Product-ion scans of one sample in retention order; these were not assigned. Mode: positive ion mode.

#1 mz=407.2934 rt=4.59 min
Tall:
139.052	225.106	299.161	339.219	399.233	405.234
Medium:
95.085	107.084	112.073	121.040	140.054	219.117	227.133	233.154	290.114	302.126	318.176	392.216

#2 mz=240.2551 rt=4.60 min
Tall:
105.033	163.075
Medium:
106.038	123.046	164.081
Short:
129.068	139.112	145.097	151.073	151.114	188.107	195.998	207.139	218.115	222.152	223.103	223.171	226.095

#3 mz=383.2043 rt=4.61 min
Tall:
121.101	241.137	323.144	381.233
Medium:
149.100	156.109	157.085	195.133	214.138	226.116	234.090	244.069	262.019	323.080	338.259	347.228	348.230	381.186

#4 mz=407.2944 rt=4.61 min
Tall:
105.031	121.037	139.048	209.167	215.121	310.131	341.192	405.222	405.257
Medium:
93.045	128.045	163.079	183.077	297.146	297.228	315.236	351.236	389.268

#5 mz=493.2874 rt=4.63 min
Tall:
95.083	105.029	155.082	205.126	209.153	259.098	261.111	271.095	289.092	293.173	295.192	338.183	344.162	350.175	455.371	477.328	491.262	491.313

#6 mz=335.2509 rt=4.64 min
Tall:
110.072	125.097	127.075	127.110	149.060	150.062	151.024	187.149	217.997	219.076	219.103	241.120	258.110	261.185	317.205	326.156	333.168	333.199

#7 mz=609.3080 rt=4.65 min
Tall:
99.040	119.085	203.138	227.135	243.066	245.137	261.110	300.090	337.111	381.167	396.231	432.218	448.684	493.360	549.216	552.822	607.331	607.427

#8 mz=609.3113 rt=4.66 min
Tall:
107.086	109.063	129.071	185.133	223.129	269.247	273.200	369.149	414.711	415.740	416.058	429.210	442.213	498.962	549.234	592.320	593.335	607.306

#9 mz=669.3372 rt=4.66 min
Tall:
105.035	117.067	121.066	136.052	143.092	165.086	169.101	191.104	197.113	247.082	303.146	305.116	333.214	339.221	423.331	526.313	537.728	666.443

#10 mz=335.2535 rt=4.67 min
Tall:
122.110	123.012	145.061	150.059	160.087	187.006	192.090	217.091	221.080	256.130	261.041	269.074	279.234	293.067	297.236	298.281	333.160	333.196

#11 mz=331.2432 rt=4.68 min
Tall:
149.060	171.102	189.112
Medium:
105.033	125.096	143.105	150.064	279.195	295.225	313.198
Short:
105.071	107.087	172.103	177.163	190.115	261.184	295.188	311.222

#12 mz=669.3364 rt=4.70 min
Tall:
105.070	129.067	131.088	133.101	141.073	143.083	147.118	154.076	157.103	167.082	168.090	227.139	433.247	435.273	464.942	528.260	609.250	667.283

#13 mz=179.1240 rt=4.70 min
Tall:
91.052	105.069	123.044	161.095
Medium:
95.083	104.058	105.033	106.071	117.081	118.075	122.885	137.058	157.057	165.043	167.054	171.033

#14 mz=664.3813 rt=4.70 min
Tall:
287.164	527.248
Medium:
121.102	143.085	154.083	167.085	169.102	185.133	227.141	337.108	347.185	349.201	408.222	467.229	468.239	528.246	529.259	661.382

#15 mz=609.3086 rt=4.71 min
Tall:
91.054	103.057	119.086	128.067	141.072	197.010	206.139	224.105	294.164	322.947	326.260	351.240	453.121	549.242	575.358	593.274	606.402	607.230

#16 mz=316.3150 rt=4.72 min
Tall:
280.264
Medium:
149.060	250.251	281.268	298.274
Short:
197.191	251.254	278.247

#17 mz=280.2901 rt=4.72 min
Tall:
93.057	95.085	106.075	123.046	123.073	132.076	135.117	158.105	195.022	205.127	224.063	237.185	247.137	247.185	250.247	253.075	278.175	278.249

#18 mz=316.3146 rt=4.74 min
Tall:
149.060	280.263
Medium:
105.034	150.064	197.190	250.252	281.268	298.272
Short:
109.123	181.158	198.195	253.154	262.251	263.232	265.130	278.248	299.279	301.297

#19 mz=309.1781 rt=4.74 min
Tall:
107.048	115.056	137.058	147.044	161.058	162.066	185.095	235.074	255.102	267.101	275.201	277.121	307.188
Medium:
152.059	191.103	207.078	273.186	293.207

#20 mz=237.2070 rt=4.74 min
Tall:
105.033	163.076
Medium:
117.089	127.112	133.102	143.106	151.112
Short:
95.089	106.079	111.116	139.106	145.102	155.105	179.106	191.176	193.769	235.049	235.092

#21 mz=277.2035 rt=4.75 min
Tall:
105.074	113.061	127.068	140.108	145.104	177.063	196.098	199.145	200.075	208.113	217.194	218.127	230.124	243.203	246.217	250.255	257.254	260.158

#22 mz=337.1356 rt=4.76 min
Tall:
107.041	125.094	127.072	127.113	143.082	151.078	167.112	174.144	191.083	205.186	222.154	237.114	240.075	261.176	273.207	293.183	335.184	335.190

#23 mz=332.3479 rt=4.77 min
Tall:
149.061
Medium:
105.034	150.062	277.215	279.227
Short:
106.037	151.144	155.112	171.103	173.111	177.089	183.001	215.130	245.070	275.077	294.035	321.163	322.679

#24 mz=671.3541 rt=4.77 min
Tall:
669.272
Medium:
453.254
Short:
143.080	231.109	260.165	263.153	287.168	337.211	400.235	439.862	444.260	563.689	585.359	588.162	609.253	650.318	668.252	669.357

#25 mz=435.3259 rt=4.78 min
Tall:
121.038	133.102	139.053	149.020	433.261
Medium:
97.071	111.080	169.091	183.104	203.972	213.111	259.085	299.165	323.712	401.246	417.292	418.276	433.212

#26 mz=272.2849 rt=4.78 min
Tall:
254.248
Medium:
105.035	224.236	237.186
Short:
95.087	129.071	135.082	140.080	167.116	174.073	188.112	209.950	222.121	237.230	247.088	247.129	254.110	256.257

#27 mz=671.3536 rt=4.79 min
Tall:
669.271
Medium:
217.109	227.136	307.196	668.336
Short:
91.873	105.034	131.082	165.089	345.144	365.137	419.236	480.950	491.282	549.247	651.316	668.265	669.602

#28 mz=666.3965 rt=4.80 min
Tall:
111.045	155.071	527.254	649.304
Medium:
111.076	156.072	173.082	194.110	227.149	287.165	292.153	337.106	467.225	468.232	587.271	650.321	663.391	664.330

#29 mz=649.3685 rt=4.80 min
Tall:
335.220	337.105
Medium:
111.043	156.087	159.162	207.196	269.085	287.165	338.104	347.192	366.136	373.716	409.224	425.216	527.259	561.826	613.380	649.369

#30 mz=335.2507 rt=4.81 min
Tall:
149.059	333.204
Medium:
105.031	109.067	152.133	168.135	203.129	211.058	221.114	249.177	250.126	251.240	266.177	267.188	279.229	281.247	290.191	318.102

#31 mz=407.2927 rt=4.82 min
Tall:
121.039	157.102	389.244
Medium:
103.061	119.084	145.099	161.064	207.067	210.192	241.083	246.108	277.139	288.115	290.164	301.155	373.273	378.694	389.172

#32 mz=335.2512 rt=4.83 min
Tall:
106.037	137.093	149.060	150.062	165.123	207.105	224.096	283.079	301.211	333.163	333.202
Medium:
90.055	117.066	149.095	167.101	183.138	299.163	319.181

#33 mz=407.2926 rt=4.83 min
Tall:
121.040	389.242	390.253
Medium:
93.044	139.049	142.094	155.088	165.089	173.007	183.114	235.116	249.020	249.152	263.178	344.154	367.106	369.262	405.259

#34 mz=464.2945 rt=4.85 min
Tall:
147.117	387.201
Medium:
93.066	96.085	105.071	119.084	121.040	140.909	175.084	194.173	207.096	207.137	267.161	318.169	327.178	388.203	447.309	461.226

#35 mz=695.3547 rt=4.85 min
Tall:
116.061	123.083	139.074	170.092	192.964	201.131	318.194	337.095	351.215	355.192	382.149	441.218	536.742	560.304	658.265	692.373	692.394	693.330

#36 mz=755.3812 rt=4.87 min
Tall:
91.055	117.071	119.086	129.071	155.085	195.119	209.135	253.157	263.098	337.193	395.181	455.240	515.227	531.728	551.327	575.242	751.372	753.499

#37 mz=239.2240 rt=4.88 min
Tall:
105.034	163.075
Medium:
106.036	164.079	184.090	203.178	211.205	237.115	237.142
Short:
101.031	123.079	133.107	147.084	147.113	161.127	168.089	187.102	200.114

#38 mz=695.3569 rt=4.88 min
Tall:
116.072	149.092	151.080	169.099	237.044	253.160	291.151	326.220	351.211	363.174	366.134	389.195	439.278	455.206	490.278	615.278	658.087	693.410

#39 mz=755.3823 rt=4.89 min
Tall:
105.069	117.071	119.082	121.063	143.087	167.088	181.099	195.115	218.129	253.156	375.208	455.205	503.784	695.278	696.309	752.364	753.272	753.334

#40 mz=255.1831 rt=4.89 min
Tall:
163.077	209.117	227.129
Medium:
95.087	98.987	105.033	106.034	117.090	145.017	159.140	163.110	164.080	177.163	181.122	182.133	209.058	253.087	253.169

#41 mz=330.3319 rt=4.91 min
Tall:
105.032	149.060	294.279
Medium:
106.036	107.946	113.063	128.064	132.108	147.084	150.066	157.082	173.114	223.092	251.195	261.223	279.234	293.213	294.216

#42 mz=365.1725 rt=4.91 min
Tall:
103.057	105.070	127.108	160.989	203.107	205.058	214.128	243.101	244.097	245.191	279.211	280.076	293.112	323.076	324.166	343.204	348.256	363.211

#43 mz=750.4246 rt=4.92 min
Tall:
553.264	613.290	614.289
Medium:
117.071	119.085	131.085	169.103	181.105	183.115	211.145	225.123	235.159	253.159	271.171	313.180	373.204	493.239	673.307

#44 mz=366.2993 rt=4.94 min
Tall:
348.253	349.256
Medium:
105.070	156.065	170.082	210.113	224.129
Short:
123.103	151.095	213.129	229.198	243.175	275.196	292.199	333.258	335.217	344.188	349.195

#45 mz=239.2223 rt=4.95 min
Tall:
105.034	163.075
Medium:
115.076	117.092	123.042	133.098	164.078	211.202
Short:
106.038	112.126	123.114	126.021	135.073	163.110	167.000	175.110	176.059	219.053

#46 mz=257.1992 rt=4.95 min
Tall:
105.034	163.075
Medium:
91.056	97.064	106.035	109.105	117.004	117.089	122.073	123.081	124.087	135.115	141.090	164.077	174.091	195.169	198.108	214.058

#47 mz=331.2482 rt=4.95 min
Tall:
149.059
Medium:
105.031	123.116	150.060	197.116
Short:
97.065	99.044	109.105	149.100	151.068	157.087	161.130	177.163	205.104	218.115	251.199	251.228	291.130

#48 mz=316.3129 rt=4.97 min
Tall:
105.034	149.059
Medium:
123.116	135.080	149.135	150.065	179.109	191.105	251.202	251.240	279.190	280.206	280.265	298.270	300.187	306.155
Short:
125.134	261.192

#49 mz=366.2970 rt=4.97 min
Tall:
127.084	135.082	191.143	194.104	197.004	229.148	259.104	262.144	306.247	313.748	348.251	349.193	349.258
Medium:
125.023	243.098	297.118	347.224	358.171

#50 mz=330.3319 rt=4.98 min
Tall:
149.059	294.280	295.280
Medium:
105.033	107.083	151.115	155.111	189.110	237.142	259.204	263.121	264.267	265.275	277.214	277.251	293.213	311.212	312.294

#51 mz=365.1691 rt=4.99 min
Tall:
348.253
Medium:
102.053	210.111	243.103	349.253	363.176
Short:
119.086	130.050	133.065	145.096	170.086	177.163	239.145	239.173	271.154	309.224	331.709	343.705

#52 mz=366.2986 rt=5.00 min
Tall:
348.253	349.254
Medium:
170.081	210.113	350.263
Short:
105.067	106.064	108.084	109.098	127.081	133.100	155.110	175.145	181.123	185.135	197.018	224.130	293.159

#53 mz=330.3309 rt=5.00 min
Tall:
149.059
Medium:
145.104	150.061	189.128	253.215	277.215	294.276	295.228
Short:
113.099	125.096	126.093	128.063	159.120	171.101	213.143	261.118	269.105	302.153

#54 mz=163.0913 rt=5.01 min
Tall:
105.033
Medium:
106.037	128.991	129.043
Short:
104.921	107.064	137.098

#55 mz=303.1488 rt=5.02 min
Tall:
113.065	121.101	123.121	131.086	151.109	164.101	177.095	179.069	186.895	195.066	197.993	198.016	211.069	217.158	221.188	261.112	267.188	270.185

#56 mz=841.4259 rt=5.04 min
Tall:
119.090	169.110	172.121	175.111	183.116	204.108	277.160	279.176	290.069	339.185	481.218	541.237	590.749	601.259	609.398	624.043	642.728	837.416

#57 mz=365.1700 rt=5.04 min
Tall:
299.078	345.243	348.254	363.187	363.220
Medium:
139.074	165.132	181.123	189.125	205.155	228.132	261.169	263.154	274.118	292.149	330.237	331.211	363.296

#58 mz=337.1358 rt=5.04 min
Tall:
301.214	317.208	335.218
Medium:
97.065	130.085	149.138	155.063	161.095	189.125	192.150	205.152	209.993	213.044	215.069	217.153	223.141	319.227	321.209

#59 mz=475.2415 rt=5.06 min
Tall:
105.033	149.061	193.086
Medium:
97.073	117.090	150.062	173.129	233.153	261.110	384.283	459.310
Short:
105.070	194.092	204.006	211.098	235.084	317.170	350.659

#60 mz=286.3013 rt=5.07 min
Tall:
268.263
Medium:
159.117	238.256	269.268
Short:
109.101	118.001	125.101	127.115	135.118	171.043	201.004	208.104	231.136	250.249	251.201	251.254	258.158	283.115

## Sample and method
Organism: Homo sapiens
Mass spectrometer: maXis
Preparation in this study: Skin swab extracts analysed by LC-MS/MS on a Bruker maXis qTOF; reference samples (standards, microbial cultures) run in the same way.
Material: skin swab
Dataset: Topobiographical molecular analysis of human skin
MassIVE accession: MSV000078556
